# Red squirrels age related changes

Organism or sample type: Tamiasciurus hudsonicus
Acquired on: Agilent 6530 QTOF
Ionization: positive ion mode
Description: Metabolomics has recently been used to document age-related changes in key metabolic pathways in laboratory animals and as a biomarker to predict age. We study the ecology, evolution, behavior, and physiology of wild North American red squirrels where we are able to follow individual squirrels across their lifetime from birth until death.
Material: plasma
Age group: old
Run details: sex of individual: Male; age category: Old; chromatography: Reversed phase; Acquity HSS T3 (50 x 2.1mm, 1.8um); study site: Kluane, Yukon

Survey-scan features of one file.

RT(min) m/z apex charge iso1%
16.77 401.247 1.1e4 - -
16.78 277.144 5.1e3 1 17
16.79 194.118 1.3e4 - -
16.79 183.173 3.4e3 1 19
16.80 201.185 6.8e3 1 18
16.81 251.163 3.3e3 - -
16.82 295.190 4.8e3 - -
16.83 197.095 5.0e3 1 19
16.83 661.357 3.7e3 1 36
16.83 603.353 3.3e3 1 41
16.84 197.094 5.1e3 1 19
16.88 271.133 1.6e4 1 20
16.88 231.139 9.5e3 1 18
16.88 249.152 3.4e3 - -
16.89 279.158 4.8e3 - -
16.89 257.116 3.8e3 - -
16.90 235.134 5.4e3 - -
16.91 317.212 1.0e4 - -
16.91 357.205 5.8e3 1 26
16.92 228.103 4.2e3 1 21
16.93 479.252 5.9e3 1 29
16.93 467.782 5.3e3 2 53
16.93 457.247 3.5e3 1 26
16.94 206.121 9.1e3 - -
16.94 470.261 4.7e3 2 49
16.94 183.174 3.5e3 1 19
16.95 223.167 1.2e4 - -
16.95 201.185 6.8e3 1 16
16.96 295.226 7.4e3 1 25
16.96 285.185 4.1e3 - -
16.97 263.200 5.0e3 - -
16.97 348.275 4.0e3 - -
16.97 195.138 3.3e3 - -
17.01 327.183 5.7e3 1 20
17.02 169.159 9.9e3 1 16
17.02 362.219 9.4e3 1 24
17.02 192.074 5.5e3 1 9
17.02 399.111 3.4e3 - -
17.04 353.223 1.5e4 - -
17.04 303.231 5.5e3 1 22
17.04 351.215 3.3e3 - -
17.05 313.181 1.3e4 1 20
17.06 331.193 4.5e3 1 28
17.07 174.131 9.9e3 1 13
17.07 319.223 3.2e3 1 27
17.08 359.220 8.4e3 1 23
17.08 479.264 5.6e3 - -
17.08 319.225 3.7e3 1 23
17.08 237.147 3.5e3 1 21
17.08 324.243 3.3e3 - -
17.10 455.225 4.1e3 1 25
17.10 329.130 3.9e3 1 23
17.11 227.164 1.2e4 1 14
17.11 245.175 7.0e3 1 20
17.11 327.196 3.6e3 - -
17.12 235.135 4.7e3 - -
17.12 309.204 9.6e3 1 19
17.12 289.143 4.8e3 1 21
17.12 287.222 4.0e3 - -
17.12 489.794 3.2e3 2 53
17.14 299.201 5.7e3 1 23
17.14 339.196 3.8e3 1 21
17.15 233.152 4.7e3 - -
17.17 257.172 4.1e3 - -
17.18 223.166 1.1e4 1 17
17.18 201.185 6.4e3 1 21
17.18 183.174 3.4e3 - -
17.19 274.275 1.8e4 1 19
17.19 275.277 3.4e3 - -
17.20 348.274 3.8e3 1 24
17.21 353.231 1.9e4 1 22
17.22 185.103 4.1e3 2 18
17.24 239.162 8.1e3 1 15
17.25 325.200 2.2e4 1 20
17.25 267.196 9.0e3 1 21
17.25 249.185 7.5e3 1 23
17.25 199.169 5.2e3 1 19
17.26 285.208 6.2e3 - -
17.26 276.202 5.5e3 - -
17.26 271.198 3.3e3 - -
17.27 276.199 5.4e3 - -
17.28 207.136 3.9e3 - -
17.30 272.259 3.2e3 - -
17.32 193.123 3.4e3 - -
17.33 318.301 4.6e3 - -
17.33 315.196 4.2e3 1 24
17.34 143.961 7.4e3 - -
17.35 371.183 3.2e3 - -
17.36 349.202 3.6e3 1 26
17.37 335.188 4.5e3 - -
17.38 110.009 4.9e3 - -
17.45 253.144 3.5e3 - -
17.46 359.220 3.2e3 - -
17.47 301.207 5.4e3 - -
17.47 434.257 4.3e3 1 26
17.47 185.162 4.3e3 - -
17.47 142.159 3.5e3 - -
17.48 333.170 2.1e4 1 20
17.48 311.187 1.6e4 1 22
17.48 223.168 1.6e4 1 15
